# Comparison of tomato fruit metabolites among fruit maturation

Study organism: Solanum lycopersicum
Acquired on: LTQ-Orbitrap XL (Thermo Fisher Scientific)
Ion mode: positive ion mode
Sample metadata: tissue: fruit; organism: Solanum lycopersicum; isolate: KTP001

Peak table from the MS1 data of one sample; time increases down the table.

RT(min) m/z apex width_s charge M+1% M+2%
38.96 253.143 3.8e4 25 - - -
38.96 578.163 3.7e4 28 - - -
38.96 111.020 3.4e4 30 - - -
38.99 327.066 5.3e4 15 - - -
39.02 578.104 3.7e4 11 - - -
39.08 327.059 4.0e4 11 - - -
39.14 578.395 3.5e4 17 - - -
39.17 327.077 6.0e4 9 - - -
39.17 578.415 3.7e4 19 - - -
39.17 578.240 3.6e4 25 - - -
39.27 158.003 3.1e5 187 - - -
39.30 578.321 4.0e4 11 - - -
39.33 327.061 5.2e4 24 - - -
39.40 195.088 2.2e5 27 - - -
39.40 199.276 7.5e4 19 - - -
39.43 124.039 4.3e4 59 - - -
39.52 227.201 7.4e4 23 - - -
39.55 327.064 6.4e4 11 - - -
39.58 578.125 4.1e4 11 - - -
39.58 578.113 3.5e4 17 - - -
39.65 327.068 5.7e4 10 - - -
39.71 327.082 4.9e4 11 - - -
39.78 327.070 5.1e4 37 - - -
39.84 158.003 3.0e5 300 - - -
39.84 578.283 4.7e4 11 - - -
39.84 110.020 4.3e4 17 - - -
39.87 199.277 7.9e4 23 - - -
39.87 578.038 4.5e4 19 - - -
39.90 327.063 5.6e4 19 - - -
39.90 578.235 3.4e4 25 - - -
40.00 213.149 1.1e5 17 - - -
40.00 181.122 7.4e4 41 - - -
40.03 327.075 5.4e4 34 - - -
40.03 578.402 3.6e4 17 - - -
40.06 219.195 4.3e4 19 - - -
40.09 578.351 3.7e4 23 - - -
40.12 578.452 3.7e4 11 - - -
40.22 195.088 2.2e5 120 - - -
40.22 235.175 5.5e4 45 - - -
40.25 127.039 1.8e5 534 - - -
40.25 199.278 7.0e4 21 - - -
40.25 327.079 6.7e4 17 - - -
40.34 818.413 3.4e4 22 - - -
40.37 460.269 2.0e5 16 1 30 -
40.37 415.211 1.9e5 16 1 24 -
40.37 432.238 8.6e4 14 1 29 -
40.39 578.066 3.7e4 20 - - -
40.51 199.281 4.6e4 7 - - -
40.54 578.332 3.8e4 18 - - -
40.54 578.314 3.6e4 13 - - -
40.60 327.069 5.2e4 28 - - -
40.67 268.227 5.9e4 17 - - -
40.70 577.991 4.1e4 15 - - -
40.76 106.086 3.6e4 21 - - -
40.79 235.177 8.4e4 9 - - -
40.79 235.184 8.0e4 47 - - -
40.79 327.061 5.3e4 30 - - -
40.88 256.227 3.9e4 30 - - -
40.92 199.275 7.7e4 19 - - -
40.92 327.055 7.1e4 8 - - -
40.92 215.128 4.1e4 288 - - -
40.92 578.103 3.9e4 17 - - -
41.23 577.955 3.7e4 23 - - -
41.29 123.080 1.3e5 730 - - -
41.29 577.971 4.2e4 13 - - -
41.33 327.083 4.7e4 17 - - -
41.36 199.279 7.4e4 38 - - -
41.36 282.222 3.6e4 36 - - -
41.42 199.280 6.7e4 30 - - -
41.42 327.100 3.6e4 13 - - -
41.45 327.120 5.9e4 10 - - -
41.48 235.186 5.2e4 77 - - -
41.55 327.110 3.6e4 23 - - -
41.61 327.115 4.2e4 15 - - -
41.64 578.039 3.4e4 17 - - -
41.67 235.176 7.8e4 11 - - -
41.67 476.277 6.0e4 11 - - -
41.80 145.050 2.2e5 409 - - -
41.83 327.100 6.4e4 15 - - -
41.89 199.281 6.7e4 23 - - -
41.89 327.094 6.5e4 13 - - -
41.89 578.203 4.0e4 15 - - -
41.93 577.979 4.4e4 19 3 66 -
41.96 132.102 1.2e5 9 - - -
41.96 104.107 1.1e5 13 - - -
41.96 104.071 9.6e4 8 - - -
41.96 166.086 8.6e4 9 - - -
41.99 578.150 3.7e4 25 - - -
42.02 199.276 6.4e4 17 - - -
42.02 578.077 3.8e4 25 - - -
42.08 327.113 5.0e4 15 - - -
42.08 578.214 3.6e4 19 - - -
42.11 235.176 7.0e4 34 - - -
42.15 577.967 3.5e4 19 - - -
42.21 578.026 3.7e4 19 - - -
42.21 327.122 3.6e4 10 - - -
42.24 199.279 6.7e4 13 - - -
42.24 378.045 3.7e4 21 - - -
42.34 327.098 4.6e4 11 - - -
42.49 327.107 5.2e4 17 - - -
